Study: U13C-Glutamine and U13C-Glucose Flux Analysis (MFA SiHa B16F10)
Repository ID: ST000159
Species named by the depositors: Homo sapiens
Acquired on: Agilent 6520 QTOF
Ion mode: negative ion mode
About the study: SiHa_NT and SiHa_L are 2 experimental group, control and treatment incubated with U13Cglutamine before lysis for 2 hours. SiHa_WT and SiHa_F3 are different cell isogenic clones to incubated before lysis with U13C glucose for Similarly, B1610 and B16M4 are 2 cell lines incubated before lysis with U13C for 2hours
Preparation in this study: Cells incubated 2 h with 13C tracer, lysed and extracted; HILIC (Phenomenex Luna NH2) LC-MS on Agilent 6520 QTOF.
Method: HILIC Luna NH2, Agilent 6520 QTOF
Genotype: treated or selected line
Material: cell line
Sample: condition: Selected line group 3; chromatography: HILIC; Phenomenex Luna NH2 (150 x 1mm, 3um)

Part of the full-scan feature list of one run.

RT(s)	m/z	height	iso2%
304	157.123	2.4e4	-
304	147.044	2.1e4	-
304	317.125	6.3e3	-
305	164.071	3.5e5	-
305	866.569	7.8e3	-
310	484.220	5.3e3	-
313	334.130	1.3e4	-
315	389.164	9.7e3	-
315	688.491	5.0e3	-
316	192.049	8.9e3	-
317	129.055	4.7e4	-
317	204.084	1.5e4	-
317	283.114	8.1e3	-
318	493.195	6.7e3	-
318	390.154	4.2e3	-
320	764.527	6.0e3	-
321	887.567	1.7e4	-
322	203.082	1.0e5	-
322	714.507	1.3e4	-
322	356.135	5.8e3	-
323	1040.044	6.8e4	-
323	119.036	5.4e4	-
323	805.987	2.9e4	-
323	966.003	2.5e4	10
323	982.998	7.9e3	-
323	889.575	5.7e3	-
323	1001.921	5.6e3	-
323	999.924	4.9e3	-
324	307.112	8.8e4	7
324	333.093	9.9e3	-
324	323.106	8.3e3	-
325	715.510	6.1e3	-
325	387.165	5.7e3	-
326	148.043	6.3e4	-
327	229.134	7.5e3	-
328	615.231	5.0e3	22
338	328.110	3.9e3	-
340	179.055	2.8e4	-
343	239.076	6.3e3	-
346	417.072	8.3e3	-
350	114.056	8.9e3	-
355	804.576	5.4e3	-
356	343.089	6.4e3	-
358	370.107	1.3e4	-
360	61.989	4.9e3	-
363	863.562	1.1e4	-
367	672.496	3.9e3	-
372	748.527	8.8e3	-
373	722.512	5.9e3	-
377	749.530	4.9e3	-
385	115.043	4.0e3	-
390	599.314	6.8e3	-
390	389.126	5.9e3	-
390	762.564	5.5e3	-
390	602.327	5.0e3	-
396	154.946	1.2e4	-
396	171.006	4.7e3	-
398	600.314	9.8e3	-
401	316.117	1.1e4	-
402	172.957	1.9e4	-
402	242.079	7.8e3	-
402	597.303	5.0e3	-
402	318.098	3.9e3	-
405	573.484	4.0e3	-
408	353.147	5.8e3	-
408	165.056	5.3e3	-
410	572.480	9.3e3	-
411	371.059	5.8e3	-
412	574.481	4.9e3	-
415	536.504	7.1e3	23
421	465.174	5.4e3	-
422	596.525	9.8e3	24
425	820.581	1.3e4	-
426	285.099	6.9e3	-
431	818.591	3.7e4	-
434	437.168	5.2e3	-
436	819.594	1.8e4	-
441	242.175	2.0e4	-
441	406.156	5.8e3	-
441	939.644	4.5e3	-
443	160.042	4.3e3	-
444	202.048	5.9e3	-
444	383.121	4.8e3	-
446	193.060	3.9e3	-
448	834.528	8.3e3	-
449	192.065	1.9e4	-
455	758.498	3.8e3	-
456	381.108	4.0e3	-
457	176.039	1.2e4	-
458	844.606	1.0e4	-
458	172.097	5.0e3	-
459	883.584	5.7e3	-
466	836.542	5.6e3	-
469	717.525	4.6e3	-
471	327.061	8.3e3	-
472	732.481	5.4e3	-
473	180.065	2.2e5	-
477	146.026	7.3e3	-
478	190.052	8.7e3	-
478	163.038	6.2e3	-
479	742.537	1.7e4	-
479	716.522	1.0e4	-
481	787.530	9.5e3	-
486	786.528	1.9e4	-
486	248.971	4.8e3	-
487	166.017	3.9e3	-
488	178.049	1.6e4	-
488	117.055	6.7e3	-
489	743.541	8.0e3	-
491	499.049	2.4e4	24
491	286.976	7.6e3	-
491	624.063	6.4e3	-
492	124.006	4.1e5	5
492	760.512	3.4e4	-
492	521.031	9.1e3	-
492	749.078	8.0e3	-
492	874.094	5.2e3	37
492	763.522	3.9e3	-
493	271.002	2.3e4	-
495	249.020	2.6e4	-
498	812.543	5.0e3	-
504	265.045	5.8e3	-
504	265.144	4.0e3	-
514	181.963	4.7e3	-
516	249.030	8.1e3	-
526	820.565	4.8e3	-
528	794.549	4.5e3	53
529	221.105	6.1e3	-
532	249.035	9.0e3	-
535	223.047	4.7e3	-
539	700.526	1.8e4	14
539	774.528	6.2e3	-
543	726.542	6.8e3	-
545	74.023	1.5e4	-
547	118.048	1.1e5	-
547	441.130	1.1e4	-
548	325.027	6.2e3	-
551	367.241	5.8e3	-
552	443.129	5.1e3	-
557	247.038	2.2e4	-
561	216.065	1.2e4	-
561	223.045	6.1e3	-
561	345.087	5.4e3	-
561	442.133	4.1e3	-
563	218.084	4.5e3	-
565	208.930	3.8e3	-
566	255.094	1.3e4	-
567	218.087	4.4e3	-
569	221.050	1.7e4	-
571	788.543	6.6e4	-
571	223.048	6.3e3	-
572	174.085	8.0e3	-
572	155.044	5.3e3	-
573	208.933	4.7e3	46
574	145.060	6.0e3	-
574	131.080	5.6e3	-
575	791.575	6.7e3	-
578	189.032	1.6e4	-
578	790.571	1.3e4	-
580	274.048	4.7e3	-
580	190.048	4.4e3	-
582	207.069	4.2e3	-
583	278.112	5.5e3	-
584	814.559	6.4e3	-
584	261.054	5.9e3	-
584	792.583	4.9e3	-
586	258.919	9.6e3	14
586	330.917	5.0e3	47
587	955.971	2.7e4	33
589	221.110	1.9e4	-
591	780.565	4.9e3	-
593	216.067	1.6e4	-
594	300.039	5.9e3	-
594	298.989	4.1e3	-
595	224.021	3.3e4	8
595	219.077	2.0e4	-
595	302.000	1.1e4	-
595	305.008	7.1e3	-
595	186.112	6.5e3	-
595	273.985	6.4e3	-
595	270.974	5.6e3	-
595	152.000	4.0e3	-
596	205.062	4.4e4	-
596	202.052	2.9e4	-
596	239.069	2.4e4	6
596	227.031	2.0e4	5
596	221.011	1.2e4	-
596	201.056	6.7e3	-
597	208.072	1.3e4	-
597	204.066	1.3e4	-
599	207.093	1.9e4	-
600	187.041	5.4e4	-
600	189.052	4.3e4	-
600	192.063	2.7e4	-
600	181.049	2.4e4	-
600	186.044	1.4e4	-
600	115.020	8.5e3	-
601	190.052	1.4e5	-
601	193.061	8.3e4	-
601	160.061	1.1e4	9
601	282.078	5.7e3	-
601	279.066	5.0e3	-
601	332.062	4.1e3	-
602	291.996	5.2e3	-
608	802.560	4.9e3	-
609	215.033	4.6e4	-
609	212.022	8.5e3	-
611	438.163	7.0e3	-
611	321.081	4.4e3	-
612	256.077	4.8e3	-
613	322.077	1.7e4	7
613	254.079	1.3e4	-
615	218.103	2.0e5	2
615	437.207	4.8e3	-
616	146.080	9.9e3	-
623	154.062	7.8e4	-
624	128.035	3.2e4	4
624	417.072	4.9e3	-
626	155.064	6.9e3	-
627	287.143	3.8e3	-
633	214.048	3.5e4	-
638	74.025	7.0e3	-
639	148.052	7.3e3	-
640	116.035	7.8e3	-
643	146.045	6.8e4	-
655	176.044	7.0e3	-
656	216.019	4.8e3	-
659	194.939	4.2e3	-
660	188.938	4.8e3	-
670	232.924	4.1e3	-
672	273.127	1.0e4	-
676	135.030	2.9e4	-
676	139.043	1.1e4	-
678	216.098	1.6e4	-
682	440.942	3.8e3	-
692	271.098	3.9e3	-
695	633.030	4.6e3	-
697	340.989	4.6e3	-
700	656.994	4.7e3	-
701	59.015	5.0e4	-
701	305.022	3.6e4	-
701	492.989	1.3e4	-
702	387.025	3.1e4	3
702	469.028	1.5e4	-
703	263.011	8.0e3	-
704	345.015	2.2e4	-
704	223.019	2.1e4	-
705	410.986	2.1e4	-
705	427.017	1.3e4	-
705	574.992	9.6e3	-
705	116.969	4.5e3	-
705	614.983	4.4e3	-
706	532.981	6.4e3	-
707	141.017	2.4e5	-
707	358.943	4.5e3	-
708	504.994	4.2e3	-
709	405.156	6.2e3	15
710	509.019	7.1e3	-
712	551.030	8.7e3	-
712	450.979	6.9e3	-
712	127.001	4.4e3	-
712	306.025	4.0e3	-
712	362.972	4.0e3	-
713	142.020	1.3e4	-
717	1040.037	3.9e4	-
717	805.983	2.7e4	-
717	965.998	1.8e4	-
717	982.991	6.8e3	-
717	165.040	6.6e3	-
717	1001.920	4.0e3	-
724	245.043	2.0e4	-
724	440.944	4.4e3	-
728	181.009	6.2e3	-
732	195.051	8.7e3	-
732	358.942	4.5e3	-
734	151.026	1.3e4	-
740	328.984	1.9e4	-
741	434.947	4.5e3	-
743	368.976	8.1e3	-
744	246.981	1.9e4	-
748	255.107	4.0e3	-
752	173.104	9.2e3	-
753	280.969	3.9e3	-
754	195.055	6.7e3	-
754	352.944	6.1e3	-
755	980.018	1.6e5	-
755	1040.044	5.8e4	-
755	119.035	4.3e4	-
755	805.987	3.6e4	-
755	966.005	2.3e4	8
755	982.998	9.5e3	-
755	999.924	6.0e3	-
755	1001.919	5.8e3	-
755	705.991	4.1e3	-
756	286.973	8.4e3	-
757	176.983	2.1e4	-
762	287.051	1.6e4	-
767	111.020	5.6e3	-
770	270.940	5.5e3	-
777	254.960	5.0e3	-
779	204.970	6.5e3	-
779	198.965	6.5e3	-
793	167.020	8.6e3	-
795	333.059	3.0e4	5
796	336.069	1.1e4	-
802	156.952	4.9e3	-
803	294.903	1.1e4	-
804	400.867	5.3e3	-
806	334.896	6.2e3	-
807	228.931	8.5e3	-
812	188.939	2.0e4	-
815	132.031	5.7e3	-
820	168.027	1.8e4	-
820	147.049	9.1e3	-
820	171.037	4.8e3	-
820	151.062	4.5e3	-
820	275.999	3.9e3	-
821	148.052	2.4e4	-
821	128.035	4.9e3	-
821	172.041	4.0e3	-
822	146.045	4.3e4	-
822	149.055	1.1e4	-
822	208.020	4.1e3	-
823	170.034	1.1e4	-
823	150.059	8.9e3	-
823	273.992	5.8e3	-
831	145.098	1.7e4	-
837	662.100	1.2e4	-
837	541.056	4.0e3	28
838	122.968	1.0e4	-
839	562.035	1.2e4	11
839	545.070	9.2e3	-
839	116.963	8.4e3	-
839	567.052	5.5e3	9
840	540.053	2.1e4	-
841	667.117	5.3e3	11
852	194.939	5.4e3	-
881	168.043	1.3e4	-
883	242.080	1.1e4	-
883	244.056	4.2e3	-
884	96.970	6.1e3	-
884	278.047	4.5e3	-
885	1040.039	3.7e4	-
885	805.986	2.9e4	-
885	966.000	1.5e4	9
885	982.995	7.2e3	-
885	182.058	6.3e3	-
895	232.924	1.2e4	-
911	330.061	7.4e3	-
912	272.088	2.6e4	-
912	657.123	7.1e3	-
913	119.036	3.3e4	-
913	350.040	1.5e4	-
913	310.088	1.1e4	-
913	1040.038	8.4e3	-
913	311.092	5.1e3	-
913	288.066	3.8e3	-
914	306.076	6.4e5	10
914	328.058	6.7e4	-
914	635.141	1.6e4	27
914	372.022	4.1e3	-
915	344.032	1.4e4	-
915	177.035	3.9e3	-
916	128.035	4.7e3	-
916	273.092	4.1e3	-
917	143.046	7.3e3	-
919	366.014	6.7e3	-
922	526.164	3.9e4	11
922	295.043	4.8e3	-
926	375.031	6.1e3	-
927	353.049	1.7e5	-
930	174.955	4.8e3	-
932	248.973	8.1e3	-
933	454.111	4.0e3	19
934	373.082	3.9e3	-
937	307.109	5.5e4	-
937	333.091	9.8e3	-
937	309.102	4.4e3	-
937	245.113	4.0e3	-
938	289.101	5.3e4	8
939	229.135	9.8e3	-
941	203.068	5.7e3	-
942	218.067	4.7e3	-
943	189.053	8.6e3	-
943	507.056	7.8e3	-
943	147.030	5.2e3	-
944	231.064	2.9e4	-
944	174.044	4.7e3	-
945	261.073	9.8e3	-
945	263.080	6.5e3	-
945	233.071	6.5e3	-
945	161.045	4.3e3	-
948	193.030	5.7e3	-
949	112.041	7.0e3	-
949	517.112	5.0e3	-
950	115.051	1.8e4	-
950	174.952	4.4e3	-
951	327.992	7.7e3	-
951	70.058	4.5e3	-
951	465.028	3.9e3	-
